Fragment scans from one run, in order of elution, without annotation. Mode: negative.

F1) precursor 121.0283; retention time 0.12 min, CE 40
strong (>30%): 121.028
medium (5-30%): 111.294 94.211 82.469 75.607 65.689 52.914

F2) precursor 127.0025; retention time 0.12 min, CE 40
strong (>30%): 122.014 88.678 88.534 63.032 62.358

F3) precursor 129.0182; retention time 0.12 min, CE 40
strong (>30%): 81.202 61.376 56.934

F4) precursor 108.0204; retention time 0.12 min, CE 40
strong (>30%): 108.020
medium (5-30%): 84.768 81.625 68.429 66.552 64.678 64.668 53.934 51.664

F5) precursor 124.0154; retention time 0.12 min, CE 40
strong (>30%): 121.338 62.180 56.417 51.457

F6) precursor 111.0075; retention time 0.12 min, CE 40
strong (>30%): 111.008 104.344 95.709

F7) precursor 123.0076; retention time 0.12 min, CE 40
strong (>30%): 123.009 113.952 95.013
medium (5-30%): 83.868

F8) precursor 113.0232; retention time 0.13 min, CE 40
strong (>30%): 62.363 60.770

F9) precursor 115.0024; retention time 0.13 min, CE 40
strong (>30%): 72.919 69.558

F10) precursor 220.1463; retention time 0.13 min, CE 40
strong (>30%): 220.146
medium (5-30%): 205.123
weak (<5%): 177.882 148.054 75.008 72.002 56.940

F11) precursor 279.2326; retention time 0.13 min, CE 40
strong (>30%): 279.233 218.754
medium (5-30%): 267.111 174.042 173.792 86.937

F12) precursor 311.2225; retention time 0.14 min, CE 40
strong (>30%): 311.226 300.995 267.925 207.807 58.006
medium (5-30%): 128.093

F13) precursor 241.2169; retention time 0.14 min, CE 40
strong (>30%): 241.218 221.001
medium (5-30%): 92.961

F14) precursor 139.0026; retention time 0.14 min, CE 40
strong (>30%): 102.266 62.962 54.819 54.792

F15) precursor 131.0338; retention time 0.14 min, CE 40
strong (>30%): 118.185 102.433 87.845 80.784 73.413 57.875 56.364

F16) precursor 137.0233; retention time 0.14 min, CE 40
strong (>30%): 97.578 97.445 94.456 84.478 78.901 75.063 62.350 61.388 59.877 59.686

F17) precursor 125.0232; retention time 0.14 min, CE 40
strong (>30%): 113.339 77.771 72.544 72.484 69.884 69.349 62.354

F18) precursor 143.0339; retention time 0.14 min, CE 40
strong (>30%): 117.595 72.436 68.873 66.393 62.748 56.917

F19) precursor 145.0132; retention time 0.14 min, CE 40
strong (>30%): 75.656 73.863 63.771 62.973 59.526 55.787

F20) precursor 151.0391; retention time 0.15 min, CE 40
strong (>30%): 129.248 128.741 108.650 76.288 67.607 65.720 62.850 62.363

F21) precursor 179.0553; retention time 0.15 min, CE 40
strong (>30%): 87.925 69.901 69.224 62.364 60.524 60.377 59.089 57.817

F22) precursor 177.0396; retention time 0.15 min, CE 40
strong (>30%): 172.740 109.664

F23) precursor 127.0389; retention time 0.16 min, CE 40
strong (>30%): 118.814 63.335 59.545 54.721

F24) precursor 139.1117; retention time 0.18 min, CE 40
strong (>30%): 122.665 68.609 67.684 50.907

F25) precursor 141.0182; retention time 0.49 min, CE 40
strong (>30%): 137.985 137.158 136.070 135.101 134.833 121.960 120.136 112.037 102.124 100.974 99.973 92.891 91.894 84.989 69.941 62.015 60.006 52.008

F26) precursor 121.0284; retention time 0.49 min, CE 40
strong (>30%): 121.028
medium (5-30%): 106.328 92.151 68.039 52.266

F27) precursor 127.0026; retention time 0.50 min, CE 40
strong (>30%): 104.297 84.159 79.259 74.075 67.641 58.093

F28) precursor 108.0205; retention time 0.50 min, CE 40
strong (>30%): 108.021
medium (5-30%): 100.431 65.413 64.560

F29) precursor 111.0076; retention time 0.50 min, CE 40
strong (>30%): 111.008 91.099 89.895 84.971

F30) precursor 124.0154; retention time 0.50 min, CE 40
strong (>30%): 120.580 112.401 92.948 84.935 61.987 61.250 57.385

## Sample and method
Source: Triticum aestivum
Mass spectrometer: Thermo Q Exactive HF-X Orbitrap
Preparation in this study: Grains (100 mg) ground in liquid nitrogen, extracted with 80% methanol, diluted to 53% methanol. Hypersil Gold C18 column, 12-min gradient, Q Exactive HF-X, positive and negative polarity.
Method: negative polarity, C18
Material: grain
Extract: 80% methanol
Strain: Zhoumai 22
Run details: sample source: wheat grains
Study: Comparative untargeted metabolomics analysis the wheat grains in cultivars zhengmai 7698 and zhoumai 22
